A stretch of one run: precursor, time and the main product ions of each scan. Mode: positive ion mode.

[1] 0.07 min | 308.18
         质荷比         相对强度
    292.1723           47
    290.1302          111
    281.2837           31
    280.1811          125
    262.1664           37
    253.3107          143
    252.0121          999
    250.0009           25
    198.1554           22
    181.0019           22
    147.0397           24
    133.0782           25
    104.8816           32

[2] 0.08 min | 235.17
         质荷比         相对强度
    218.2439           49
    217.0611          181
    206.9570          190
    194.9517           26
    189.8809           46
    178.9700          999
    178.2278           42
    163.1293           24
    149.1116           29
    111.0250           20

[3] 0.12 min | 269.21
         质荷比         相对强度
    254.1254           53
    252.9905          333
    251.2059          179
    241.0188          116
    233.1164           23
    227.2867           93
    223.0894           52
    213.0660          999
    211.9090          219
    208.8180           51
    196.9494           37
    128.8895          184
    111.0372           60

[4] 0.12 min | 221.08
         质荷比         相对强度
    221.0796          999
    206.0161           65
    205.1619          573
    203.0347          329
    201.0854           52
    194.0718           70
    193.0295          384
    189.1934          151
    179.0734          152
    175.0058          158
    165.0257           67
    163.0825           47
    153.1550          161
    143.0747           65
    133.0114           64
    127.0189          122
    123.0365           45
     73.0029          802

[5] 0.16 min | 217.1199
         质荷比         相对强度
    201.1374           48
    200.0174          342
    199.1447          191
    190.1352          368
    189.0643          219
    187.9726           55
    177.0026          526
    176.0643          703
    175.0018          999
    174.0638          122
    172.9942           57
    164.1581           51
    148.9726           81
    137.0988           59
    136.0706           58
    134.9548           74
    134.0977          105
    133.1126           69

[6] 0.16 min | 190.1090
         质荷比         相对强度
    173.0659          340
    163.0483          868
    162.0501          162
    160.9960           49
    150.0257          608
    148.9979          999
    148.0291          275
    137.0551           47
    135.9504           82
    134.0280           56
    122.8881          123
    121.9664           60
    121.1339           43
    111.0047           58
    110.0026           50
    109.0195           77
    107.9495           92
    106.9731           86

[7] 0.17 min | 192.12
         质荷比         相对强度
    177.1363           82
    175.0553          765
    174.0909          152
    165.0788          541
    164.0582          249
    163.0785          141
    151.9824          323
    150.9777          999
    150.0262          671
    149.0145          324
    137.0708           96
    135.9912          134
    124.9526           90
    123.9907          140
    112.0512          194
    110.0012          360
    108.9662          193
     59.9366           83

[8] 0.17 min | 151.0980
         质荷比         相对强度
    136.9504           23
    133.9691          204
    132.9927           68
    124.0205          468
    123.0133          149
    122.0126           29
    110.9749          999
    109.9731          670
    108.9506          377
    107.9461           23
    107.0700           22
     83.9049          312
     82.8839           23
     68.9052           36
     67.9367          205

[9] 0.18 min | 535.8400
         质荷比         相对强度
    526.2087          676
    521.4542          325
    517.9690          519
    517.1571          829
    515.7846          424
    515.1614          425
    512.2063          639
    508.3884          331
    494.3349          999
    493.0439          269
    490.9488          296
    489.8754          293
    481.0907          330
    480.0550          330
    468.1732          284
    463.1337          398
    448.0248          374
    423.7522          625

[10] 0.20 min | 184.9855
         质荷比         相对强度
    176.0280           37
    168.0519           40
    167.0203          576
    166.0102           67
    157.0427          162
    153.0155           87
    149.0784           56
    143.8590          933
    142.9419          164
    142.0797           87
    140.8649          999
    139.9587           66
    139.0926           79
    128.9205           44
    125.9152           63
    124.9350           64
    124.0880           37
    122.8525           39

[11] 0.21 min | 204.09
         质荷比         相对强度
    187.0091           31
    185.9984          999
    176.0269          102
    167.9086          380
    162.9679           23
    161.9946           86
    160.9460           22
    158.0540           21
    144.0145           78
    137.9510           90
    125.9656          633
     83.9326           33

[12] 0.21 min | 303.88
         质荷比         相对强度
    292.1207          210
    286.0050          113
    285.0817          142
    284.0138           22
    283.2077          461
    280.7365          153
    276.1676           35
    275.0563           34
    267.1716           24
    262.8659          999
    261.9914           29
    261.2282           43
    260.0824           21
    258.0656           42
    257.1130           31
    243.1685           21
    218.9402           53
    215.0961           21

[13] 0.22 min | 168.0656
         质荷比         相对强度
    149.9404          409
    140.0067           93
    138.0276           68
    126.9657           28
    125.9678          999
    124.0114           86
    122.0252           33
    108.9329           22
    108.0286           40
     97.9388           45

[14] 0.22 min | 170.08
         质荷比         相对强度
    170.0780          134
    152.9097           53
    151.9994          999
    148.8828           25
    141.9580          106
    138.1276           34
    128.9438           32
    127.9815          870
    125.9288           47
    124.0529           87
    111.9895           22
    110.9413          150
    109.8922          244
     97.8988           23
     81.9104           38
     59.8937           27

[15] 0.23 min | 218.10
         质荷比         相对强度
    201.0078           85
    200.0348          558
    191.0186           79
    190.0902          261
    186.0498          465
    178.0519           54
    176.9103          726
    176.0729          198
    174.9368          140
    174.1527           34
    172.9767           46
    172.1177           57
    167.9237          999
    159.0951           81
    149.9585           42
    137.9773          171
    134.9385           42
    126.0102          226

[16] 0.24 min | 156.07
         质荷比         相对强度
    138.9261           59
    137.8988          628
    127.9453          114
    125.9141           21
    113.9723          999
    110.8777           25
    109.9769          214
     96.9432           31
     95.9472           68

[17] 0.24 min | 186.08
         质荷比         相对强度
    167.9464          999
    157.9864           61
    156.0265           35
    154.0427           62
    150.1623           23
    144.9190           44
    143.9592          311
    141.9866          115
    140.0025           88
    138.0491           94
    126.9739           97
    125.9611          297
    113.9149           34
     98.0164           36
     59.9206           37

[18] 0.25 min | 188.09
         质荷比         相对强度
    171.1125           63
    169.9600          999
    161.0479           39
    160.0605          130
    157.9685           41
    156.1019           97
    151.9776           83
    146.9060          117
    146.0052          151
    143.8897          136
    141.9576          199
    132.0358           41
    127.8870          135
    125.8924          623
    111.0573           53
    110.0704           62
     83.9583           51
     59.9825           51

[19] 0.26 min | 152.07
         质荷比         相对强度
    135.0551           48
    133.8798          249
    124.9457           58
    123.9586          208
    112.0901           23
    110.9111          130
    109.9740          999
    109.0276           25
    107.0432           25
     96.0853           27
     82.9256          342

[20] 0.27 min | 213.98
         质荷比         相对强度
    196.8554          107
    196.0956          999
    195.0187          308
    186.0495          322
    185.0390          131
    184.0362           72
    182.0771          126
    172.9116          960
    172.0241          289
    171.0646          112
    170.1565           84
    169.0984           75
    168.1293          225
    157.9546          172
    155.0537           92
    154.0248          142
    127.9293          493
    125.1558           80

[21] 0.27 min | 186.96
         质荷比         相对强度
    169.0106          999
    168.0417          464
    159.0993          394
    157.0256           61
    154.9930          152
    154.1305           94
    151.1589           54
    144.9802          246
    143.9440          131
    142.9154          533
    141.0172          149
    137.9903           62
    129.9894           59
    126.9450          302
    126.0484          183
    124.8604          424
    114.9048          330
     96.8601          305

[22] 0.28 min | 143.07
         质荷比         相对强度
    125.9593           22
    124.9215          999
    121.9642           28
    114.9168           70
    110.9430          205
    107.0721           47
    101.9013          132
    100.8900           88
     99.0479           40
     97.9584           28
     96.9747          272
     82.9099           75
     81.0366           24
     68.9183           41

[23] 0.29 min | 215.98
         质荷比         相对强度
    199.0106          183
    197.9643          730
    197.0916          211
    195.0866           67
    188.0147          446
    187.1156          152
    186.0532          104
    184.0705          138
    174.8719          999
    174.0645          179
    173.1136          198
    172.1960           77
    171.0917           97
    169.9906           90
    168.1083          100
    160.0632           80
    156.0450           71
    153.8892           63

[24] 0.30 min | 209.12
         质荷比         相对强度
    192.0843          122
    191.0152          999
    181.0628          280
    177.0100           50
    172.8873           36
    167.9467          119
    167.0274          235
    165.9962           36
    165.0661           74
    163.9336           46
    163.0328          187
    153.0040          107
    149.9458           47
    149.1048          123
    147.0807           35
    138.1141           70
    124.8478           35
    123.1157           56

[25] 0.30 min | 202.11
         质荷比         相对强度
    185.0824           84
    183.9706          999
    175.0907           95
    174.0405          297
    170.1330          140
    165.9877           73
    161.0439          266
    160.0565          341
    159.0546           86
    158.2000           75
    156.0350          165
    143.0640           94
    141.9883          332
    140.0858           73
    129.9125           93
    128.1088           79
    125.9186          341
     83.9918           64

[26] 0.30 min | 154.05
         质荷比         相对强度
    136.9655           94
    135.9657          533
    132.9964           53
    127.1109           33
    125.9666          317
    121.9814           34
    113.0306           74
    111.9409          999
    111.0630           26
    109.9652           55
    109.0588           39
    108.0054           30
     97.9936           55
     94.8877           37
     85.9881           22
     84.0098           40

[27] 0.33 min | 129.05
         质荷比         相对强度
    111.9008           87
    110.9340          999
    101.9751           54
    100.9375          126
     96.8792          221
     87.9590           36
     86.8938          374
     85.9950           24
     84.8706           34
     83.9979           23
     82.8983          336
     70.9186           20
     66.8905           26

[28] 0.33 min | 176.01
         质荷比         相对强度
    159.1304          247
    158.0262          999
    157.0436           83
    154.9887          166
    148.0539          743
    147.1448          116
    143.9833           41
    136.0434           41
    134.9403          279
    134.0320          359
    132.9679           77
    129.9796          354
    119.8627          112
    118.0333          117
    108.9991           92
    108.0296          141
    105.0740           64
     96.9834           53

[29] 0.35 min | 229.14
         质荷比         相对强度
    211.9890           56
    210.9869          999
    202.0257           37
    201.0377          180
    197.0534           61
    193.1399           88
    187.9686          265
    186.9438          158
    185.1072           46
    183.1326          123
    173.1454           55
    170.0336          113
    169.0944           59
    159.0712           35
    147.0460          212
    128.9503          169
    121.0405           35
    110.9968           35

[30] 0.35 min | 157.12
         质荷比         相对强度
    141.9487           26
    139.8967           47
    138.9900          999
    128.9087           82
    126.9981           39
    124.9206          108
    121.0767           92
    115.9156           53
    114.9071          130
    113.9725           45
    113.0858           44
    110.9914          157
     98.9757           22
     96.9652          126
     94.9581           50
     82.9777           28
     80.9096           24

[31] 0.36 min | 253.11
         质荷比         相对强度
    236.0660           61
    235.0852          999
    234.2118           89
    225.0555          128
    223.0866           84
    220.9824           68
    217.0605          169
    211.9786          144
    211.0812          138
    209.0197          140
    208.1052          137
    207.0054          278
    206.0974           48
    197.1271          119
    193.9701           76
    192.9985           74
    178.9217           63
    175.0158           66

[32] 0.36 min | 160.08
         质荷比         相对强度
    143.0509           78
    141.9612          999
    139.0126          129
    132.0229          258
    129.9382           75
    128.0930          151
    123.9826           92
    119.1489          148
    118.0077          295
    115.8449          151
    113.9049          259
    110.0499           68
    100.0269          163
     97.8845          104
     96.9526           75
     95.9569           57
     88.1081           64
     73.9163           41

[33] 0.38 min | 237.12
         质荷比         相对强度
    220.0391           56
    218.9744          999
    209.0617          368
    204.8982           32
    201.0485           35
    195.9317           62
    195.1395          177
    193.1682           45
    192.0545           46
    191.1221          181
    179.0980           29
    178.0734          130
    177.0623          228
    163.0330           39
    152.9266           63
    150.9343           36
    149.1063           31
    111.0270           58

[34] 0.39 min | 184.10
         质荷比         相对强度
    166.9415          113
    166.0166          644
    156.0519          159
    154.0397           67
    152.0206          111
    143.0128          276
    141.9437          999
    140.0480           72
    138.9611           34
    137.9850          122
    125.9992           29
    124.9622          130
    124.0817          324
    114.0250           35
    112.0663           52
    111.0878           66
    110.0017           50
    101.9810           31

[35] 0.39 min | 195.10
         质荷比         相对强度
    177.9252          182
    177.0029          999
    167.0884          300
    166.1186           46
    162.9380          102
    153.9845          125
    152.9853          210
    151.0204           44
    150.1928           36
    148.9758          278
    139.0440           74
    137.9706           72
    136.0100           79
    135.0607          199
    133.1087           56
    125.0271           49
    122.9752           44
    110.9772           81

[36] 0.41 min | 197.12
         质荷比         相对强度
    180.0190          128
    179.0890          999
    177.0568           36
    169.2177          125
    165.0439           47
    161.0472           73
    155.9148           72
    155.0097          200
    154.0398           38
    153.0052           45
    151.9761           45
    150.9591          134
    140.9851           59
    137.0015          100
    134.9946           78
    126.8931           37
    125.0076           34
    109.1464           35

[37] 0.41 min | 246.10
         质荷比         相对强度
    229.1807          268
    228.1324          999
    227.0861          107
    218.0557          453
    216.0965          117
    215.1994          164
    214.0287          529
    204.8996          522
    204.0839          523
    201.0770          184
    200.0093          218
    185.9454          215
    184.1163          513
    181.8808          121
    173.9318          127
    168.9106          117
    168.0196          329
    138.0986          163

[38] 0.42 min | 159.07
         质荷比         相对强度
    141.8434           54
    140.9345          951
    131.0270          153
    129.0902           67
    126.9187          426
    122.9791           39
    117.9546          145
    117.0516          105
    116.0803           38
    114.8936          284
    113.9879           63
    112.9791          365
    108.9373           46
    102.0452          105
     98.9343          148
     96.8545          999
     83.0661           35
     81.0098           45

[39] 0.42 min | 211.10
         质荷比         相对强度
    193.9554           73
    193.0172          999
    184.1408           26
    183.0927          215
    181.1797           22
    179.0599           90
    175.0601           62
    169.0453          440
    167.1146           30
    165.8814           38
    165.0634          191
    155.0571           64
    152.8249           30
    152.0219          128
    151.0480          128
    140.8564           27
    125.0096           25
     96.9386           21

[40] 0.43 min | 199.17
         质荷比         相对强度
    182.0855           97
    181.0193          999
    170.9932          133
    163.0474          131
    157.9400          390
    156.9390          115
    155.0100           39
    153.0589          141
    139.0313          140
    134.9239           41
    125.0697           78
    123.1171           42
    120.9092           72
    114.9867           38
    110.9718           65
     98.0750           37
     85.0125           76
     82.9727           38

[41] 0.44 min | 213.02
         质荷比         相对强度
    196.0085           91
    195.0143          999
    194.1164          158
    185.2117          194
    181.1857           50
    177.0063          209
    171.0593          196
    170.0091           81
    169.1642           54
    168.2033           66
    166.9877          181
    153.9792          104
    152.9893          146
    140.9230           47
    135.0923           45
     94.9489           42
     87.9379           53
     84.9716           43

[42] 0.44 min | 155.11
         质荷比         相对强度
    137.9600          130
    136.9829          999
    133.8401           46
    126.9729          253
    123.0451           32
    119.1292           29
    113.8775          933
    113.0020          245
    112.0329           31
    110.9130          126
    109.8719           33
    108.9647          349
     99.0270           38
     97.1258           40
     94.9537           98
     92.8778           33
     80.9525           32

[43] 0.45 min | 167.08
         质荷比         相对强度
    149.9020          122
    148.9178          479
    140.0415           73
    138.9913          213
    134.9297           46
    125.8809          457
    124.9844          999
    124.0096           32
    123.1161           58
    121.0278          134
    111.0291          298
    108.9812           33
    106.9959           44

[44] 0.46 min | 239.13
         质荷比         相对强度
    239.1340          212
    222.1371           51
    221.0226          999
    211.1008          124
    207.0541           60
    203.1141           69
    198.0151           79
    197.0868          143
    194.0550           82
    193.0339          225
    191.0434           48
    180.1481           57
    178.9878          167
    174.9154           53
    167.1492           37
    157.1344           38
    151.0371           74
    133.1006           56

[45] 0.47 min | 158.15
         质荷比         相对强度
    140.8509           51
    139.9559          425
    129.8989          130
    126.1250          124
    116.9221          999
    115.9624          173
    114.8860           47
    113.9529           50
    112.9988           33
    111.9969           88
    106.8553          322
    101.9615          348
     99.9879           33
     98.0854           78
     96.9789           41
     87.9763           80
     85.9868           30
     59.9979           41

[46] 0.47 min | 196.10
         质荷比         相对强度
    179.0073          173
    177.9454          999
    168.0816          271
    164.0185          148
    163.0975           80
    160.9792          109
    154.8781          779
    154.0661          816
    152.0478          200
    151.0237          140
    149.9926          404
    140.0557          141
    137.9487           61
    136.9925           84
    135.9852          195
    126.0707           83
    121.9805           77
     97.9497           58

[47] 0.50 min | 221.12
         质荷比         相对强度
    204.0160          142
    203.0314          999
    202.2401           88
    193.1167          332
    189.1332           61
    179.9729           64
    179.1030          174
    177.0771          112
    175.9866           54
    175.2116          231
    165.0211          131
    162.9743           83
    161.1992           94
    152.9975           64
    150.9703           76
    147.0504           83
    133.0589           52
    123.0475           45

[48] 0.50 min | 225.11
         质荷比         相对强度
    207.9017           75
    207.0486          999
    206.1298           71
    197.0302          293
    192.9122           85
    189.0841          129
    183.9473           85
    182.9119          133
    182.2196           49
    180.9920          113
    179.1308          210
    169.1387           46
    167.0301           71
    166.0417           65
    164.9439          152
    153.0146           59
    135.1133           48
    111.0058           58

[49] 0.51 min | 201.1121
         质荷比         相对强度
    184.1330          106
    183.0551          999
    174.1879           46
    173.0373          192
    165.0930           52
    159.8869          477
    158.9174          108
    158.1071           49
    156.0538           65
    155.0984          164
    145.0113           54
    143.0790           33
    142.0307           52
    141.0504           85
    128.9244          497
    113.0478           28
    111.1094           58

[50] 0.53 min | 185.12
         质荷比         相对强度
    168.0095           70
    167.0087          999
    156.9638           87
    153.1171           55
    149.0423          298
    143.9057          241
    142.9249          138
    140.8818          138
    140.0048           34
    139.1137          125
    126.0952           57
    124.9853           76
    124.1182           39
    123.0846           25
    121.0605           48
    110.9554           48
    109.0605           22
    107.0286           35

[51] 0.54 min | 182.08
         质荷比         相对强度
    164.9977          194
    163.9663          999
    154.0287          385
    149.8970          402
    140.9728          133
    139.9554          826
    139.0816          114
    138.1020          173
    136.9998          117
    135.9306          300
    126.0620          108
    124.1418           74
    123.1147           70
    122.0862           72
    111.9194           57
    110.0120           77
     98.0053           73
     95.9627           59

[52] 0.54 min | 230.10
         质荷比         相对强度
    213.2695          141
    211.9615          999
    201.9909          632
    198.0615          198
    194.0318          127
    188.8606          468
    188.1373          377
    187.0724          100
    186.1101           77
    185.1070          115
    183.9733          224
    171.2070          130
    170.0653          453
    168.1189           70
    156.1558           59
    150.1385           68
    148.1783          115
    146.1489           68

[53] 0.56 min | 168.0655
         质荷比         相对强度
    151.0359           47
    149.9862          405
    139.9723          109
    137.9909           61
    126.9589           24
    125.9288          999
    123.9954           68
    121.9111           31
    111.9856           29
    109.0304           20
    107.9023           33
     97.9286           49

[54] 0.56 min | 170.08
         质荷比         相对强度
    152.9721           70
    152.0061          999
    141.9873          113
    138.0011           53
    128.9923           35
    127.9566          865
    127.1081           29
    126.0117           28
    124.0730           89
    114.0996           25
    112.0382           24
    110.8802          132
    109.9486          242
    108.9836           24
    100.0459           26
     97.8975           49
     81.9802           37
     59.9270           34

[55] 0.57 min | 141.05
         质荷比         相对强度
    124.0545           70
    122.9561          999
    119.8604           29
    112.9992          235
    108.9276          438
     99.8683           25
     98.9396          165
     97.8982           69
     97.0459          108
     96.0845           22
     94.9542          179
     93.1013           21
     84.9452           57
     82.9646           44
     81.8970           25
     80.8879           46
     70.9114           54

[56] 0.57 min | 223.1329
         质荷比         相对强度
    207.0914          121
    205.7951           57
    205.0439          999
    203.9822           64
    195.0727          315
    191.1341           87
    187.1076           52
    181.9642          165
    180.9821          214
    179.0493          109
    177.0790          376
    167.0147           51
    165.0836           56
    163.1398          210
    159.0197           62
    149.0245           85
    144.9499           53
    138.9751           49

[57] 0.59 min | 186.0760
         质荷比         相对强度
    186.0728           45
    169.0172           26
    168.0182          999
    158.0796           43
    155.8407           53
    153.9942           28
    149.9630           20
    145.0156           20
    143.9137          241
    141.9295          135
    140.0133           76
    138.0775           80
    126.9534           75
    125.9431          291
    113.9282           33
     98.0141           34

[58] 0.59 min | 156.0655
         质荷比         相对强度
    146.9355           31
    139.0282           58
    137.9080          691
    127.9547          168
    124.0144           39
    114.9262           46
    113.9866          999
    112.0254           40
    111.0974           48
    109.9360          257
     99.9346           33

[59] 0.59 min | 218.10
         质荷比         相对强度
    201.0392          234
    200.0105          795
    191.0573           67
    190.0948          354
    188.1465           44
    185.9222          616
    176.8586          431
    176.0835          219
    174.9534          105
    174.0079           55
    172.0919           92
    167.8906          999
    159.1140           70
    158.0420          113
    140.0699           67
    137.9716          134
    125.9500          197
     84.0130           59

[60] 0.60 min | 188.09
         质荷比         相对强度
    176.2127           29
    170.9752          162
    170.0225          999
    160.0801           92
    156.0090           50
    151.9177           38
    146.9509           84
    145.9509          192
    144.0407           77
    141.9631          312
    139.8614           32
    131.9226           41
    128.9848           43
    128.0344          142
    125.9732          404
    111.0309           97
    110.1097           69
     85.8706           41

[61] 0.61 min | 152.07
         质荷比         相对强度
    135.0342          116
    134.0352          386
    131.0633          103
    125.0117          109
    124.0335          230
    111.9432           22
    110.9516          164
    109.9063          999
    106.9888           26
    105.8698           31
     96.0028           30
     82.9773          316
     82.0883           28

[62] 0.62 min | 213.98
         质荷比         相对强度
    199.0152           90
    196.9969          208
    196.0152          999
    195.0908          402
    186.1408          336
    184.1812           82
    172.9335          713
    172.0669          195
    171.1934           94
    169.0723           98
    168.0696          180
    158.0290          377
    154.1236          167
    153.1318          100
    141.9882          121
    139.9993          105
    128.0816          194
     84.8888           96

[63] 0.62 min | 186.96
         质荷比         相对强度
    170.0064          107
    168.9858          999
    168.0827          256
    163.9883           74
    159.1269          167
    158.0393           61
    155.1092          115
    154.1733          129
    150.1493           60
    145.9130          514
    144.9793          153
    143.9735           64
    143.0181          344
    141.0452          165
    127.0122          209
    126.0417          215
    114.9296          296
     97.0255          134

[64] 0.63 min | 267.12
         质荷比         相对强度
    249.9757          140
    248.9708          999
    239.1115          148
    235.1688           37
    231.0420          128
    225.9074          171
    225.1330           97
    223.1412           62
    222.0081           80
    221.0352          263
    210.9943          155
    208.0255           65
    207.1045           80
    195.2256           40
    193.0275           47
    185.2138           66
    179.0960           58
     97.0283           42

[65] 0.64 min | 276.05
         质荷比         相对强度
    259.0744          250
    258.0838          999
    248.1246           66
    247.1465          174
    246.0894           98
    243.9031           61
    239.9166          116
    234.9235          150
    234.1194          320
    232.1124          137
    231.1658           64
    230.0398          287
    215.9922          120
    204.9865           77
    187.1868          197
    184.2148           70
    178.0717           59
    168.1581          153

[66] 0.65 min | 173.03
         质荷比         相对强度
    156.1125           37
    155.0108          167
    145.0448           41
    141.0542           27
    131.9035          999
    130.9833           26
    127.0751           34
    112.9420           65

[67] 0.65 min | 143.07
         质荷比         相对强度
    126.0075           48
    124.9026          999
    114.9400          127
    110.9368          240
    106.9706           33
    101.9637          154
    100.9114           85
    100.0099           26
     98.9217           74
     98.0074           30
     96.9373          178
     85.0069           28
     82.9391           67

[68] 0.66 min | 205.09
         质荷比         相对强度
    187.8480          117
    187.0006          999
    177.0245          515
    168.9665          209
    163.0449          337
    161.0575          136
    159.0479          184
    155.0461           49
    149.1871           91
    147.0970           79
    146.0019           51
    145.0802          126
    143.0648           57
    140.8694           46
    139.0532           55
    131.0142           86
    126.9739          103
    126.0973           45

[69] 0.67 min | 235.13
         质荷比         相对强度
    218.0175          156
    217.0477          999
    207.1591          431
    203.1225           68
    198.9514           83
    194.0196           77
    192.9767          406
    191.0692          118
    190.0295           71
    189.0147          322
    179.0016          436
    177.0048           36
    176.1341           58
    175.0431          223
    165.1317           44
    161.0476           89
    152.9978           66
    122.9326           71

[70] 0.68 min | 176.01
         质荷比         相对强度
    159.9034           50
    159.0125           98
    158.0076          999
    156.8513           55
    155.1704          141
    148.0040          639
    147.0874          133
    143.9891           49
    140.1734           61
    134.8639          196
    133.9320          222
    133.0180          182
    132.0150           42
    129.8459          214
    129.0218           48
    118.1021          202
    115.1011           47
     88.9362           49

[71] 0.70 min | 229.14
         质荷比         相对强度
    212.0743           48
    211.0036          999
    201.0043          145
    196.8847           47
    192.9862          122
    188.0094          182
    186.9922           52
    185.1342           53
    184.2050           44
    182.9486          111
    181.1946           26
    172.9939           34
    170.1074           29
    169.1226           41
    166.9373           25
    154.9357           44
    147.0403          179
    128.9079          196

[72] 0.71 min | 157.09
         质荷比         相对强度
    140.0107           42
    139.0135          999
    136.0726           20
    129.0492           85
    126.9971           34
    125.0019           79
    121.0727           77
    115.9768           50
    115.0334          117
    112.9950           37
    110.9293           99
     99.0186           35
     96.9083          119
     94.9512           48
     92.9541           27

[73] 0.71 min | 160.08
         质荷比         相对强度
    156.9860           55
    143.1264           94
    141.8754          999
    132.8334           38
    132.0137          178
    128.0695          169
    117.9688          239
    115.9231          167
    115.0355           77
    113.9438          158
    110.0152           51
     99.9993          167
     97.9816          108
     93.9788           38
     84.9134           35
     76.0827           43
     69.9825           47
     59.9254          110

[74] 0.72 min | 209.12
         质荷比         相对强度
    194.1537           65
    191.8892          197
    190.9876          999
    181.1182          335
    179.1385           48
    177.0132           90
    172.9539           54
    167.9665          134
    167.0471          336
    165.0294           72
    163.1114          323
    152.9576          135
    150.0198           79
    149.1102          180
    147.1841           57
    138.9715          154
    135.1273           84
    133.0714           59

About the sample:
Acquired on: 7T LTQ FT Ultra, Thermo Fisher Scientific
Study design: Dissolved organic matter in reef seawater was profiled to test how sponge metabolism changes its composition. Seawater entering (inhalant) and exiting (exhalent) two Caribbean sponge species was compared with off reef seawater.
Sample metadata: run type: pooled QC; method: reverse phase LC, positive ESI, FT-ICR
Title: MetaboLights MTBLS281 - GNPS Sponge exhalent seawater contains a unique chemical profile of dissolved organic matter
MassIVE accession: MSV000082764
